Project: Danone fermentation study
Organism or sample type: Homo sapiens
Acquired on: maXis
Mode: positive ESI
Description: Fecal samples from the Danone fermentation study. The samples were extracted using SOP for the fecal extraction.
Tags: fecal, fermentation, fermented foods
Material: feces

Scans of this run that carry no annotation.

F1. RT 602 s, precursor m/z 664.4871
peak_mz | RA
81.0302 | 0.740
99.0801 | 0.578
117.0898 | 1.000
175.1327 | 0.786
186.1246 | 0.784
215.1456 | 0.638
244.1647 | 0.875
267.1776 | 0.906
273.1876 | 0.670
286.8561 | 0.473
305.8714 | 0.746
325.2181 | 0.733
389.2510 | 0.724
409.2676 | 0.583
438.2897 | 0.729
447.2907 | 0.738
467.3114 | 0.544
467.8109 | 0.475
496.3289 | 0.597
505.3304 | 0.914
563.3804 | 0.684
621.4186 | 0.673

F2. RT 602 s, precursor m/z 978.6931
peak_mz | RA
81.0317 | 0.229
87.0407 | 0.276
117.0898 | 0.502
175.1333 | 0.340
233.1778 | 0.368
273.1889 | 0.299
291.2164 | 0.254
302.2045 | 0.304
302.7054 | 0.286
331.2246 | 0.229
389.2563 | 0.261
447.2881 | 0.235
563.3787 | 0.357
621.4226 | 0.374
679.4636 | 0.442
737.5026 | 0.290
795.5498 | 0.355
853.5788 | 0.220
974.6652 | 0.748
975.1638 | 1.000
975.6684 | 0.799
976.1768 | 0.340

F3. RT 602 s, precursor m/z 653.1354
peak_mz | RA
101.0946 | 0.026
115.0737 | 0.022
117.0908 | 0.096
157.1217 | 0.028
166.1286 | 0.026
175.1336 | 0.063
186.1237 | 0.044
215.1529 | 0.040
233.1753 | 0.050
337.0524 | 0.030
337.1049 | 1.000
338.1099 | 0.187
339.1060 | 0.025
369.2417 | 0.048
370.2478 | 0.026
447.2893 | 0.034
505.3356 | 0.029
563.3792 | 0.029
649.4391 | 0.031
650.4554 | 0.028
651.4628 | 0.044
651.5347 | 0.034

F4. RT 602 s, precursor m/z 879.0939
peak_mz | RA
157.1198 | 0.096
158.1291 | 0.058
525.3561 | 0.067
525.8288 | 0.072
527.3510 | 0.057
561.3762 | 0.055
661.4441 | 0.055
668.4424 | 0.056
737.5025 | 0.087
795.5449 | 0.065
807.5618 | 0.053
855.5935 | 0.072
856.1116 | 0.058
857.1327 | 0.060
857.5662 | 0.055
874.6235 | 0.061
874.8116 | 0.055
875.6543 | 0.093
876.1335 | 0.137
876.6303 | 0.369
877.1156 | 0.116
879.1031 | 1.000

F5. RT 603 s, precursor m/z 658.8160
peak_mz | RA
81.0316 | 0.348
99.0784 | 0.712
117.0881 | 1.000
157.1187 | 0.356
175.1340 | 0.696
215.1487 | 0.371
244.1626 | 0.377
247.8289 | 0.496
267.1769 | 0.304
305.8724 | 0.299
317.1741 | 0.439
351.2256 | 0.483
380.2484 | 0.460
389.2461 | 0.571
409.2681 | 0.649
447.2859 | 0.784
467.3056 | 0.543
496.3315 | 0.312
505.3319 | 0.577
525.3532 | 0.480
563.3719 | 0.304
621.4158 | 0.322

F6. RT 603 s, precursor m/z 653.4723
peak_mz | RA
87.0424 | 0.035
99.0785 | 0.032
101.0948 | 0.035
108.0850 | 0.038
117.0899 | 0.093
137.1049 | 0.049
157.1221 | 0.027
175.1346 | 0.045
215.1504 | 0.038
233.1713 | 0.031
273.6951 | 0.026
313.1964 | 0.027
317.1471 | 0.028
331.2133 | 0.027
337.1038 | 1.000
338.1064 | 0.198
369.2360 | 0.033
505.3243 | 0.038
621.4218 | 0.034
651.4429 | 0.035
651.4955 | 0.046
651.9597 | 0.046

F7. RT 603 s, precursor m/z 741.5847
peak_mz | RA
101.0640 | 0.028
138.0898 | 0.025
157.1244 | 0.031
217.1201 | 0.027
261.7067 | 0.025
305.8676 | 0.036
338.1100 | 0.026
353.2350 | 0.024
427.2840 | 0.030
429.2581 | 0.035
439.1657 | 0.028
453.3057 | 0.037
459.2970 | 0.044
737.5914 | 0.035
738.4429 | 0.027
738.5619 | 0.035
738.6236 | 0.057
738.9946 | 0.037
739.4994 | 0.075
739.5475 | 0.097
739.5929 | 0.116
741.5844 | 1.000

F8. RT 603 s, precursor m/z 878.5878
peak_mz | RA
81.0294 | 0.247
157.1174 | 0.651
226.9477 | 0.268
235.1584 | 0.258
307.2619 | 0.308
337.1149 | 0.318
423.2689 | 0.263
559.5407 | 0.247
612.9154 | 0.217
787.0190 | 0.222
822.2394 | 0.247
855.5944 | 0.399
856.0975 | 0.475
856.5808 | 0.353
857.0871 | 0.217
874.0959 | 0.328
874.6166 | 0.939
875.1083 | 0.666
875.6593 | 0.510
876.1199 | 0.854
876.3675 | 0.278
876.6248 | 1.000

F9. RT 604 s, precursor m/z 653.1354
peak_mz | RA
81.0302 | 0.070
83.0866 | 0.024
87.0424 | 0.064
108.0834 | 0.022
117.0893 | 0.091
175.1333 | 0.042
195.1455 | 0.023
215.1468 | 0.027
259.8441 | 0.025
292.8801 | 0.021
317.1635 | 0.044
331.2068 | 0.033
337.1047 | 1.000
338.1104 | 0.266
339.1023 | 0.045
369.2511 | 0.031
371.2235 | 0.024
429.2864 | 0.022
649.4335 | 0.024
651.4563 | 0.021
651.5139 | 0.038
651.5621 | 0.044

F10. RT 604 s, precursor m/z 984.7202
peak_mz | RA
87.0427 | 0.544
99.0778 | 0.468
117.0895 | 0.393
389.2507 | 0.611
447.2922 | 0.667
505.3358 | 0.937
563.3777 | 0.611
621.4160 | 0.726
622.4251 | 0.402
679.4594 | 0.865
680.4650 | 0.494
737.5040 | 0.959
738.5021 | 0.499
795.5457 | 1.000
853.5853 | 0.917
854.5847 | 0.445
911.6373 | 0.735
965.6638 | 0.672
966.1594 | 0.409
966.6664 | 0.440
969.6797 | 0.405
984.7264 | 0.488

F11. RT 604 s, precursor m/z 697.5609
peak_mz | RA
117.0882 | 0.063
168.1000 | 0.040
173.0877 | 0.044
255.2323 | 0.065
311.2960 | 0.064
319.1944 | 0.044
335.7022 | 0.045
359.1820 | 0.085
383.2261 | 0.047
403.2517 | 0.040
411.2430 | 0.057
472.5019 | 0.045
639.1653 | 0.048
666.7532 | 0.054
667.7837 | 0.089
668.8015 | 0.042
694.5717 | 0.086
695.4764 | 0.134
695.5585 | 0.158
695.9809 | 0.068
696.0165 | 0.065
697.5624 | 1.000

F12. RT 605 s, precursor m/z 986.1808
peak_mz | RA
87.0429 | 0.363
99.0791 | 0.188
117.0908 | 0.257
175.1324 | 0.239
389.2489 | 0.216
447.2906 | 0.268
505.3312 | 0.370
563.3733 | 0.448
621.4182 | 0.363
679.4600 | 0.492
737.5056 | 0.521
738.5039 | 0.420
795.5444 | 0.395
796.5571 | 0.251
853.5858 | 0.297
854.5898 | 0.193
911.6375 | 0.205
965.6586 | 0.203
966.1570 | 0.326
966.6614 | 0.186
969.6743 | 0.182
986.1893 | 1.000

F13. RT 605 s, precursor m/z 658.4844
peak_mz | RA
81.0292 | 0.806
117.0907 | 1.000
175.1336 | 0.448
186.1229 | 0.414
215.1432 | 0.366
228.8158 | 0.332
244.1653 | 0.340
247.8323 | 0.685
267.1775 | 0.692
273.1848 | 0.544
313.2019 | 0.658
317.1728 | 0.825
325.2193 | 0.411
380.2464 | 0.692
389.2493 | 0.533
409.2665 | 0.443
447.2863 | 0.342
467.3112 | 0.615
496.3305 | 0.600
496.8333 | 0.406
505.3315 | 0.562
621.4302 | 0.446

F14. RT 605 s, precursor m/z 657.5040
peak_mz | RA
81.0306 | 0.268
87.0427 | 0.308
99.0804 | 0.326
117.0881 | 0.524
157.1209 | 0.203
233.1724 | 0.255
247.8287 | 0.211
267.1767 | 0.286
273.1843 | 0.275
317.1704 | 0.576
371.2508 | 0.245
380.2500 | 0.303
389.2528 | 0.333
409.2735 | 0.519
438.2891 | 0.471
438.7882 | 0.260
447.2977 | 0.314
467.3101 | 0.381
505.3349 | 0.304
563.3761 | 0.428
654.5353 | 0.453
657.5060 | 1.000

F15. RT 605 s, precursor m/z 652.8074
peak_mz | RA
81.0293 | 0.029
87.0423 | 0.035
99.0780 | 0.034
108.0878 | 0.040
115.0746 | 0.054
117.0901 | 0.057
175.1328 | 0.041
183.1050 | 0.026
185.1137 | 0.025
186.1215 | 0.031
195.1451 | 0.028
204.1532 | 0.027
233.1727 | 0.059
273.1903 | 0.026
291.2188 | 0.035
317.1713 | 0.043
337.1032 | 1.000
338.1077 | 0.165
339.1098 | 0.054
369.2407 | 0.030
389.2472 | 0.027
447.3202 | 0.026

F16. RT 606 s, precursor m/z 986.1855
peak_mz | RA
87.0427 | 0.609
99.0787 | 0.481
115.0738 | 0.348
117.0892 | 0.532
175.1318 | 0.296
233.1719 | 0.269
447.2948 | 0.407
505.3348 | 0.576
563.3742 | 0.728
621.4153 | 0.843
679.4602 | 0.715
737.5034 | 0.797
795.5482 | 0.653
796.5456 | 0.350
853.5823 | 0.630
911.6293 | 0.350
965.6507 | 0.419
966.1635 | 0.446
966.6600 | 0.310
969.6757 | 0.422
983.6958 | 0.310
986.1794 | 1.000

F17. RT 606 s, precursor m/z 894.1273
peak_mz | RA
99.0768 | 0.112
102.0997 | 0.126
175.1387 | 0.110
365.1362 | 0.142
561.3361 | 0.097
611.3851 | 0.101
615.4411 | 0.103
661.4454 | 0.087
691.6133 | 0.087
783.8798 | 0.101
841.5678 | 0.227
841.9119 | 0.313
842.5787 | 0.097
842.9244 | 0.150
890.9688 | 0.087
891.1361 | 0.172
891.5739 | 0.092
891.6593 | 0.161
892.1116 | 0.083
892.1585 | 0.156
892.6096 | 0.135
894.1174 | 1.000

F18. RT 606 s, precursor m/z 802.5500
peak_mz | RA
81.0687 | 0.081
87.0445 | 0.217
101.0731 | 0.093
117.0876 | 0.093
343.2632 | 0.090
380.2553 | 0.106
667.4641 | 0.127
783.5466 | 0.138
783.8807 | 0.081
784.2302 | 0.090
798.5887 | 0.089
798.9070 | 0.087
799.5604 | 0.188
799.6228 | 0.374
799.8897 | 0.081
799.9324 | 0.089
800.0245 | 0.087
800.4360 | 0.092
800.5504 | 0.316
800.6216 | 0.109
800.8851 | 0.169
802.5431 | 1.000

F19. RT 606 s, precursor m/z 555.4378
peak_mz | RA
87.0387 | 0.238
88.0438 | 0.168
177.1165 | 0.168
215.1066 | 0.200
242.2751 | 0.157
247.9413 | 0.162
261.1670 | 0.135
269.3053 | 0.157
318.0107 | 0.135
339.2282 | 0.162
339.9987 | 0.141
519.9607 | 0.243
552.3411 | 0.146
552.4694 | 0.162
552.5567 | 0.189
552.6390 | 0.411
553.2908 | 0.319
553.3802 | 0.335
553.4709 | 0.222
553.5911 | 0.162
553.8470 | 0.465
555.4407 | 1.000

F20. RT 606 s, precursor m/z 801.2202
peak_mz | RA
117.0885 | 0.335
360.2457 | 0.284
448.3428 | 0.181
503.3140 | 0.236
513.3193 | 0.280
515.3224 | 0.181
515.3991 | 0.185
667.7877 | 0.209
783.5363 | 0.366
783.8913 | 0.445
784.5353 | 0.228
786.5530 | 0.244
787.2042 | 0.221
797.5345 | 0.362
797.5826 | 1.000
797.6458 | 0.370
798.6041 | 0.366
799.2253 | 0.260
799.5372 | 0.531
799.5920 | 0.504
799.6302 | 0.646
801.2128 | 0.737

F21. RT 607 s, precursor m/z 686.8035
peak_mz | RA
87.0399 | 0.196
117.0937 | 0.248
157.1189 | 0.172
197.1153 | 0.136
247.8256 | 0.154
263.0893 | 0.133
389.2474 | 0.130
403.2462 | 0.381
643.4225 | 0.127
667.4536 | 0.368
667.6422 | 0.136
667.7807 | 0.949
668.1202 | 0.320
668.4678 | 0.215
683.5210 | 0.239
683.5657 | 0.136
683.9455 | 0.157
684.3880 | 0.136
684.4799 | 0.393
684.5358 | 0.175
685.1453 | 0.136
686.7989 | 1.000

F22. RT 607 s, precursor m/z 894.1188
peak_mz | RA
87.0434 | 0.141
99.0779 | 0.056
101.0689 | 0.079
157.1248 | 0.070
177.1199 | 0.051
313.2065 | 0.054
365.1265 | 0.070
371.2469 | 0.088
441.2984 | 0.059
443.3101 | 0.051
449.3079 | 0.063
603.4260 | 0.076
613.4192 | 0.052
841.5771 | 0.172
841.9136 | 0.150
842.2431 | 0.135
890.2766 | 0.052
890.6256 | 0.102
891.1385 | 0.273
891.6407 | 0.190
892.1632 | 0.194
894.1254 | 1.000

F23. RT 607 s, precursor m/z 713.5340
peak_mz | RA
121.0250 | 0.057
200.1274 | 0.044
247.9047 | 0.053
401.1729 | 0.115
401.2290 | 0.886
402.2338 | 0.429
429.2733 | 0.107
455.3030 | 0.065
519.2322 | 0.050
667.4581 | 0.069
667.7876 | 0.130
668.4702 | 0.087
671.3998 | 0.045
709.7368 | 0.121
709.9871 | 0.080
710.2401 | 0.062
710.5002 | 0.070
710.8126 | 0.185
711.1520 | 0.109
711.4854 | 0.135
711.8152 | 0.068
713.5317 | 1.000

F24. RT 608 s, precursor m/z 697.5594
peak_mz | RA
115.0741 | 0.024
186.1327 | 0.019
207.1284 | 0.018
258.1624 | 0.038
308.1997 | 0.021
325.2145 | 0.027
337.1059 | 0.031
355.2801 | 0.019
403.2635 | 0.021
412.2819 | 0.026
413.2689 | 0.021
413.3056 | 0.024
417.2855 | 0.019
661.4587 | 0.021
667.4532 | 0.040
693.6921 | 0.019
694.0031 | 0.028
694.5630 | 0.027
694.6275 | 0.019
695.5083 | 0.072
695.9681 | 0.032
697.5577 | 1.000

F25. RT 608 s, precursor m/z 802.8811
peak_mz | RA
87.0419 | 0.211
145.0861 | 0.084
175.1332 | 0.080
197.1177 | 0.086
243.1740 | 0.071
438.7844 | 0.071
505.3444 | 0.087
517.3331 | 0.084
621.4178 | 0.079
783.5427 | 0.134
783.8740 | 0.193
784.2190 | 0.188
784.5297 | 0.129
799.2402 | 0.105
799.5573 | 0.157
799.6124 | 0.261
799.8957 | 0.104
800.5674 | 0.345
800.8931 | 0.487
801.0306 | 0.082
801.2224 | 0.384
802.8843 | 1.000

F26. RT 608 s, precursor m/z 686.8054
peak_mz | RA
81.0318 | 0.068
186.1262 | 0.063
215.1464 | 0.098
244.1624 | 0.069
313.1986 | 0.066
387.2369 | 0.073
401.2291 | 0.081
403.2480 | 0.196
447.2812 | 0.062
619.4049 | 0.061
667.4566 | 0.258
667.7958 | 0.352
668.1219 | 0.148
668.4504 | 0.073
683.4509 | 0.166
683.5261 | 0.076
683.5696 | 0.072
684.1508 | 0.066
684.4394 | 0.070
684.4870 | 0.154
685.1616 | 0.152
686.8040 | 1.000

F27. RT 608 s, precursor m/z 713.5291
peak_mz | RA
101.0698 | 0.092
306.2854 | 0.062
399.2151 | 0.115
401.2297 | 1.000
402.2426 | 0.165
455.3185 | 0.073
511.4091 | 0.060
664.1727 | 0.075
667.4577 | 0.149
667.7988 | 0.064
672.4325 | 0.066
709.7345 | 0.076
709.9954 | 0.077
710.2478 | 0.139
710.4692 | 0.087
710.8045 | 0.330
710.9649 | 0.086
711.1483 | 0.218
711.4932 | 0.321
711.5480 | 0.265
711.8147 | 0.083
713.5295 | 0.970

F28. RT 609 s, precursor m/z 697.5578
peak_mz | RA
117.0880 | 0.059
186.1241 | 0.042
200.1193 | 0.050
207.1326 | 0.034
214.1256 | 0.036
242.1657 | 0.034
249.1493 | 0.033
250.1644 | 0.035
311.2770 | 0.033
389.2368 | 0.033
403.2340 | 0.038
648.9965 | 0.035
673.1073 | 0.036
675.4471 | 0.045
694.5544 | 0.033
694.7910 | 0.036
695.2088 | 0.035
695.3934 | 0.036
695.4672 | 0.083
695.5289 | 0.133
695.9941 | 0.055
697.5588 | 1.000

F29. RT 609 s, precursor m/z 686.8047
peak_mz | RA
101.0705 | 0.074
117.0895 | 0.058
186.1255 | 0.050
233.1744 | 0.072
247.1591 | 0.060
305.8768 | 0.059
383.2571 | 0.056
385.2346 | 0.049
403.2430 | 0.096
447.2970 | 0.047
505.3395 | 0.062
563.3699 | 0.051
664.6750 | 0.047
667.4559 | 0.076
667.5140 | 0.050
667.7963 | 0.068
668.1184 | 0.079
683.5209 | 0.079
684.4824 | 0.083
684.5284 | 0.049
685.1440 | 0.081
686.8033 | 1.000

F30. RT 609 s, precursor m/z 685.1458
peak_mz | RA
87.0441 | 0.566
117.0929 | 0.481
186.1225 | 0.556
244.1612 | 0.472
305.1685 | 0.462
325.2163 | 1.000
331.7315 | 0.491
342.1992 | 0.491
345.1916 | 0.453
366.1361 | 0.547
379.7389 | 0.481
380.2480 | 0.500
401.2265 | 0.500
403.2516 | 0.934
505.3450 | 0.632
667.4575 | 0.641
668.1149 | 0.830
681.5485 | 0.613
682.5051 | 0.538
683.4294 | 0.679
683.5264 | 0.547
685.1548 | 0.764

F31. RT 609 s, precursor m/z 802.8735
peak_mz | RA
87.0422 | 0.232
99.0795 | 0.102
101.0685 | 0.126
173.1504 | 0.086
258.1759 | 0.086
307.8716 | 0.176
351.2279 | 0.083
516.3580 | 0.104
553.3706 | 0.083
771.7763 | 0.090
783.5468 | 0.167
783.8808 | 0.108
784.2173 | 0.153
795.5300 | 0.086
799.5657 | 0.167
799.6321 | 0.282
799.8652 | 0.111
800.5527 | 0.341
800.6298 | 0.277
800.8885 | 0.406
801.2205 | 0.382
802.8829 | 1.000

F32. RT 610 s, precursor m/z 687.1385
peak_mz | RA
99.0785 | 0.054
115.0742 | 0.041
117.0908 | 0.066
157.1227 | 0.045
214.1365 | 0.055
244.1618 | 0.059
302.2107 | 0.040
375.2530 | 0.050
401.2297 | 0.039
403.2454 | 0.063
427.2992 | 0.047
467.3072 | 0.052
642.4415 | 0.047
667.4551 | 0.080
667.7879 | 0.047
679.4675 | 0.063
684.4738 | 0.125
684.7726 | 0.040
685.1636 | 0.127
685.3516 | 0.056
685.4338 | 0.655
687.1351 | 1.000

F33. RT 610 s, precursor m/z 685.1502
peak_mz | RA
117.0890 | 0.652
186.1228 | 0.553
247.8251 | 0.468
285.8562 | 0.390
286.8581 | 0.468
311.2323 | 0.404
313.2001 | 0.638
344.9043 | 0.404
375.2552 | 0.680
389.2490 | 0.447
403.2436 | 1.000
431.2756 | 0.510
447.2931 | 0.581
563.3691 | 0.517
667.4581 | 0.525
667.7874 | 0.447
679.4463 | 0.468
679.8282 | 0.624
681.5427 | 0.645
683.4728 | 0.588
683.5246 | 0.638
685.1522 | 0.688

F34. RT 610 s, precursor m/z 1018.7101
peak_mz | RA
117.0867 | 0.030
337.1020 | 0.036
505.3307 | 0.046
563.3256 | 0.031
630.4530 | 0.032
661.4405 | 0.036
795.5186 | 0.030
853.5909 | 0.042
982.6789 | 0.031
989.1482 | 0.034
989.6796 | 0.040
990.1837 | 0.056
990.6390 | 0.035
994.6716 | 0.051
1013.9192 | 0.053
1015.2198 | 0.072
1015.7219 | 0.159
1016.0991 | 0.037
1016.2173 | 0.134
1016.7315 | 0.133
1017.1478 | 0.037
1018.7033 | 1.000

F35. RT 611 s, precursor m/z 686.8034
peak_mz | RA
87.0421 | 0.046
117.0895 | 0.103
157.1188 | 0.026
186.1214 | 0.036
215.1448 | 0.073
244.1653 | 0.050
247.8311 | 0.039
267.1766 | 0.033
273.1873 | 0.037
305.8730 | 0.054
313.1974 | 0.038
363.9064 | 0.029
403.2465 | 0.045
409.2725 | 0.030
447.2908 | 0.028
667.4597 | 0.041
679.4724 | 0.035
684.4672 | 0.043
684.5346 | 0.039
684.7993 | 0.044
685.1506 | 0.078
686.8046 | 1.000

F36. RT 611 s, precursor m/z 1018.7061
peak_mz | RA
87.0433 | 0.061
115.0746 | 0.027
117.0890 | 0.067
252.3158 | 0.026
795.5471 | 0.026
796.5422 | 0.035
853.5875 | 0.031
854.5784 | 0.028
911.6155 | 0.043
989.6594 | 0.066
990.1642 | 0.043
990.2001 | 0.044
992.9440 | 0.028
994.6526 | 0.028
1014.7520 | 0.035
1015.1605 | 0.040
1015.2178 | 0.075
1015.7248 | 0.142
1016.2331 | 0.225
1016.7368 | 0.175
1016.8196 | 0.036
1018.7048 | 1.000

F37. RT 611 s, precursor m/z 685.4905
peak_mz | RA
99.0788 | 0.397
101.0985 | 0.222
115.0775 | 0.247
117.0880 | 0.342
157.1202 | 0.226
186.1225 | 0.458
233.1739 | 0.505
247.8288 | 0.327
267.1783 | 0.240
325.2141 | 0.218
345.2046 | 0.204
403.2426 | 0.324
438.2831 | 0.215
467.3046 | 0.324
545.3657 | 0.273
668.1216 | 0.302
683.4310 | 0.226
683.8513 | 0.262
683.9601 | 0.207
685.4852 | 1.000

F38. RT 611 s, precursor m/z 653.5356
peak_mz | RA
87.0364 | 0.018
99.0811 | 0.017
108.0844 | 0.063
251.1791 | 0.018
337.0457 | 0.022
337.1039 | 1.000
338.1080 | 0.265
339.1063 | 0.031
371.2502 | 0.027
372.2525 | 0.017
373.2353 | 0.031
383.2657 | 0.018
389.2569 | 0.020
586.5140 | 0.022
638.5173 | 0.020
649.4608 | 0.018
650.4036 | 0.018
650.4576 | 0.031
650.5889 | 0.021
651.5046 | 0.040
651.9459 | 0.023
653.5308 | 0.650

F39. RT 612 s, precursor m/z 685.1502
peak_mz | RA
87.0429 | 0.415
99.0797 | 0.631
115.0741 | 1.000
117.0898 | 0.970
175.1328 | 0.831
186.1252 | 0.690
233.1763 | 0.474
247.8298 | 0.462
302.7069 | 0.450
305.8696 | 0.567
306.2102 | 0.503
325.2172 | 0.509
344.9010 | 0.485
438.7875 | 0.403
447.2934 | 0.450
503.3271 | 0.456
505.3403 | 0.415
563.3804 | 0.491
621.4211 | 0.643
679.4761 | 0.783
681.5476 | 0.456
683.5188 | 0.696

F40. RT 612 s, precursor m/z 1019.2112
peak_mz | RA
87.0435 | 0.032
117.0884 | 0.027
186.1235 | 0.031
371.2384 | 0.044
389.2537 | 0.023
447.2973 | 0.055
675.4413 | 0.025
737.5059 | 0.050
795.5618 | 0.032
911.6214 | 0.024
989.6897 | 0.029
990.6848 | 0.026
1008.2398 | 0.027
1014.7365 | 0.024
1015.2090 | 0.034
1015.7310 | 0.137
1016.0413 | 0.025
1016.2110 | 0.100
1016.7275 | 0.179
1017.2418 | 0.071
1017.6964 | 0.435
1019.2106 | 1.000

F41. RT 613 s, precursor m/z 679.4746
peak_mz | RA
81.0298 | 0.070
99.0797 | 0.054
117.0898 | 0.145
175.1312 | 0.038
186.1239 | 0.035
233.1740 | 0.036
267.1770 | 0.047
337.1050 | 0.501
338.1071 | 0.070
350.2184 | 0.036
360.2428 | 0.038
365.1343 | 1.000
366.1394 | 0.241
380.2462 | 0.038
563.3774 | 0.037
621.4111 | 0.043
676.4608 | 0.048
676.7883 | 0.182
677.1207 | 0.322
677.4084 | 0.180
677.4581 | 0.172
677.7908 | 0.079

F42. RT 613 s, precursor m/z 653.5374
peak_mz | RA
108.0856 | 0.037
117.0859 | 0.027
175.1326 | 0.024
273.9157 | 0.015
293.1684 | 0.013
317.1728 | 0.029
337.1035 | 1.000
338.1058 | 0.189
339.1101 | 0.023
369.2378 | 0.018
371.2243 | 0.019
371.2527 | 0.049
372.2659 | 0.019
387.1499 | 0.019
586.5284 | 0.018
650.4608 | 0.017
651.5130 | 0.035
651.5596 | 0.027
651.6514 | 0.018
651.6961 | 0.018
651.9545 | 0.054
653.5319 | 0.495

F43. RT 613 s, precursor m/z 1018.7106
peak_mz | RA
87.0441 | 0.027
117.0902 | 0.035
389.2469 | 0.015
447.2873 | 0.021
621.4234 | 0.037
679.4553 | 0.026
737.4886 | 0.017
738.5062 | 0.017
795.5457 | 0.030
796.5330 | 0.018
989.6992 | 0.015
994.6772 | 0.019
995.1794 | 0.028
995.6728 | 0.017
1014.2525 | 0.018
1014.7238 | 0.018
1015.2193 | 0.085
1015.7021 | 0.091
1016.2320 | 0.168
1016.7274 | 0.182
1016.9439 | 0.017
1018.7069 | 1.000

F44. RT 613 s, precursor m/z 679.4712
peak_mz | RA
99.0799 | 0.071
117.0895 | 0.063
157.1217 | 0.044
227.8108 | 0.042
233.1735 | 0.044
337.1016 | 0.576
338.1080 | 0.095
365.1360 | 1.000
366.1397 | 0.317
367.1379 | 0.050
389.2544 | 0.065
409.2650 | 0.051
503.3145 | 0.041
563.3661 | 0.047
621.4183 | 0.047
663.4541 | 0.040
676.5073 | 0.045
676.7849 | 0.214
677.1259 | 0.225
677.4063 | 0.169
677.4597 | 0.102
677.7949 | 0.073

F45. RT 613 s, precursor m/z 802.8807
peak_mz | RA
81.0300 | 0.055
87.0436 | 0.232
117.0900 | 0.047
175.1307 | 0.060
200.1203 | 0.083
203.1277 | 0.078
257.1660 | 0.048
262.2566 | 0.043
263.2518 | 0.045
315.2059 | 0.051
337.1062 | 0.042
438.2829 | 0.048
447.2968 | 0.047
515.3203 | 0.041
554.3636 | 0.051
799.6131 | 0.170
800.5626 | 0.219
800.6213 | 0.099
800.8900 | 0.170
801.1121 | 0.046
801.2260 | 0.297
802.8811 | 1.000

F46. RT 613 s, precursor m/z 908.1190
peak_mz | RA
99.0788 | 0.058
101.0688 | 0.056
157.1104 | 0.052
275.1644 | 0.050
301.1797 | 0.050
329.1989 | 0.045
353.2269 | 0.045
365.1307 | 0.046
366.1315 | 0.045
469.3178 | 0.050
783.5559 | 0.090
863.5511 | 0.045
884.6166 | 0.053
885.1243 | 0.107
885.6326 | 0.053
903.6060 | 0.047
904.1646 | 0.064
904.6343 | 0.134
905.1376 | 0.251
905.6405 | 0.191
906.1398 | 0.197
908.1186 | 1.000

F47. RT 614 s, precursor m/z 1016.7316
peak_mz | RA
81.0298 | 0.214
87.0426 | 0.315
117.0895 | 0.338
157.1078 | 0.146
203.1261 | 0.282
329.1891 | 0.180
447.2935 | 0.200
506.3261 | 0.158
563.3756 | 0.352
679.4555 | 0.203
737.5009 | 0.228
795.5384 | 0.296
853.5893 | 0.262
911.6376 | 0.203
994.6924 | 0.282
995.7115 | 0.214
1009.6876 | 0.177
1013.7130 | 0.259
1014.2411 | 0.180
1014.7296 | 0.228
1015.2131 | 0.659
1016.7335 | 1.000

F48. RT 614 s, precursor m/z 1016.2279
peak_mz | RA
87.0429 | 0.273
115.0732 | 0.069
117.0862 | 0.098
203.1273 | 0.121
337.1037 | 0.059
505.3294 | 0.075
563.3815 | 0.076
679.4539 | 0.066
737.5042 | 0.081
738.5026 | 0.064
795.5231 | 0.098
795.5571 | 0.105
854.5773 | 0.069
994.6663 | 0.112
995.1859 | 0.182
995.6807 | 0.084
996.1783 | 0.075
1012.7327 | 0.142
1013.2437 | 0.130
1013.7357 | 0.137
1014.2566 | 0.077
1016.2290 | 1.000

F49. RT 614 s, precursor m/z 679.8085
peak_mz | RA
81.0289 | 0.083
99.0795 | 0.050
186.1255 | 0.075
215.1476 | 0.041
233.1746 | 0.051
337.1044 | 0.499
338.1101 | 0.114
365.1348 | 1.000
366.1369 | 0.200
367.1384 | 0.047
387.2325 | 0.042
389.2469 | 0.061
409.2650 | 0.046
447.2958 | 0.062
467.3125 | 0.065
525.3531 | 0.050
663.4524 | 0.052
676.7905 | 0.113
677.1207 | 0.119
677.4118 | 0.200
677.7896 | 0.067
678.1203 | 0.055

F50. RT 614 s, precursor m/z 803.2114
peak_mz | RA
81.0308 | 0.183
87.0432 | 0.355
99.0793 | 0.079
101.0943 | 0.090
115.0741 | 0.095
200.1242 | 0.153
203.1260 | 0.145
316.2082 | 0.094
423.2618 | 0.086
737.4942 | 0.100
783.2189 | 0.084
783.5451 | 0.181
783.8779 | 0.184
784.2122 | 0.178
784.5414 | 0.081
799.6232 | 0.238
800.5529 | 0.449
800.6302 | 0.212
800.8959 | 0.707
801.2267 | 0.410
801.5693 | 0.467
803.2128 | 1.000

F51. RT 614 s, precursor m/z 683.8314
peak_mz | RA
81.0290 | 0.653
87.0434 | 0.729
99.0786 | 0.778
115.0725 | 0.492
175.1335 | 0.571
186.1261 | 1.000
244.1658 | 0.668
247.8269 | 0.578
267.1755 | 0.818
273.1837 | 0.492
337.1049 | 0.529
338.1070 | 0.617
366.1370 | 0.845
389.2503 | 0.806
409.2641 | 0.495
447.2994 | 0.727
467.3102 | 0.924
505.3324 | 0.818
563.3652 | 0.520
621.4225 | 0.915
679.4626 | 0.632
680.4747 | 0.687

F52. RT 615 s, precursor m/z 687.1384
peak_mz | RA
87.0430 | 0.026
117.0894 | 0.052
175.1335 | 0.024
186.1240 | 0.041
215.1444 | 0.022
233.1729 | 0.026
247.8294 | 0.036
267.1785 | 0.041
273.1896 | 0.025
305.8713 | 0.026
389.2520 | 0.019
438.2900 | 0.027
447.2934 | 0.038
496.3295 | 0.024
505.3309 | 0.029
621.4185 | 0.020
679.4631 | 0.033
684.4839 | 0.025
684.8051 | 0.024
685.1472 | 0.062
685.4379 | 0.256
687.1384 | 1.000

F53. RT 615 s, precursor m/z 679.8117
peak_mz | RA
99.0799 | 0.095
117.0886 | 0.082
248.1647 | 0.095
267.1784 | 0.124
313.1955 | 0.056
331.2068 | 0.058
337.1061 | 0.663
338.1045 | 0.072
365.1357 | 1.000
366.1374 | 0.405
409.2659 | 0.094
438.2928 | 0.139
447.2900 | 0.081
495.2759 | 0.073
505.3309 | 0.078
551.3366 | 0.062
663.4525 | 0.155
676.7882 | 0.149
677.1305 | 0.202
677.4116 | 0.352
677.4582 | 0.213
677.7994 | 0.080

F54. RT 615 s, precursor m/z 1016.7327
peak_mz | RA
87.0434 | 0.348
117.0888 | 0.132
157.1248 | 0.149
175.1302 | 0.126
447.2919 | 0.130
563.3765 | 0.257
621.4167 | 0.136
679.4614 | 0.180
737.4946 | 0.169
738.5111 | 0.108
795.5471 | 0.179
796.5560 | 0.099
853.5964 | 0.114
854.6001 | 0.131
994.6791 | 0.254
995.1797 | 0.254
995.6930 | 0.134
1013.7619 | 0.165
1014.2451 | 0.110
1014.7042 | 0.104
1015.2128 | 0.534
1016.7281 | 1.000

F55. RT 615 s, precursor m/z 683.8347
peak_mz | RA
81.0287 | 0.478
87.0418 | 0.399
117.0918 | 0.490
175.1347 | 0.382
186.1264 | 0.546
215.1449 | 0.478
233.1739 | 0.380
247.8313 | 0.524
273.1888 | 0.414
337.1036 | 0.446
365.1413 | 0.552
366.1394 | 0.593
389.2484 | 0.896
409.2666 | 0.482
447.2959 | 1.000
495.2659 | 0.505
496.8354 | 0.480
505.3320 | 0.574
563.3761 | 0.435
621.4197 | 0.537
663.4597 | 0.476
679.4624 | 0.806

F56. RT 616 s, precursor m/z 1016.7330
peak_mz | RA
87.0437 | 0.389
99.0786 | 0.130
117.0923 | 0.211
157.1200 | 0.136
389.2479 | 0.114
447.2899 | 0.148
505.3412 | 0.214
621.4247 | 0.224
679.4600 | 0.262
680.4644 | 0.124
737.5053 | 0.291
795.5401 | 0.214
853.5876 | 0.146
911.6206 | 0.278
912.6016 | 0.117
994.6785 | 0.273
995.1822 | 0.438
995.6805 | 0.145
1013.2339 | 0.139
1014.2433 | 0.215
1015.2189 | 0.560
1016.7312 | 1.000

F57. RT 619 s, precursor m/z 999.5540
peak_mz | RA
335.1978 | 0.010
337.1044 | 1.000
338.1078 | 0.201
339.1115 | 0.025
685.4379 | 0.186
686.4435 | 0.062
687.4433 | 0.024
996.6954 | 0.012
999.5530 | 0.018

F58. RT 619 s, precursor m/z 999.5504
peak_mz | RA
337.0287 | 0.013
337.1040 | 1.000
338.1084 | 0.165
339.1102 | 0.025
685.4350 | 0.161
686.4394 | 0.064
687.4398 | 0.029
996.3579 | 0.011
999.5504 | 0.018

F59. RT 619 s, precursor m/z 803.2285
peak_mz | RA
87.0432 | 0.057
117.0902 | 0.069
344.9147 | 0.042
389.2603 | 0.043
409.2655 | 0.052
467.3041 | 0.054
505.3297 | 0.054
525.3478 | 0.048
583.3927 | 0.058
583.8980 | 0.055
641.9440 | 0.054
737.5090 | 0.045
796.5523 | 0.051
799.5820 | 0.070
799.6286 | 0.093
800.5334 | 0.098
800.5709 | 0.100
800.8958 | 0.090
801.2388 | 0.176
801.5633 | 0.290
801.6409 | 0.043
803.2217 | 1.000

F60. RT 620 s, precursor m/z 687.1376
peak_mz | RA
99.0802 | 0.016
117.0901 | 0.024
175.1312 | 0.014
186.1243 | 0.016
215.1445 | 0.014
247.8283 | 0.021
267.1764 | 0.022
305.8702 | 0.022
325.2191 | 0.013
389.2581 | 0.014
409.2697 | 0.016
438.2863 | 0.017
447.2959 | 0.014
467.3099 | 0.020
496.3284 | 0.014
505.3354 | 0.020
563.3762 | 0.014
621.4152 | 0.019
679.4631 | 0.025
685.1500 | 0.042
685.4359 | 1.000
687.1379 | 0.800
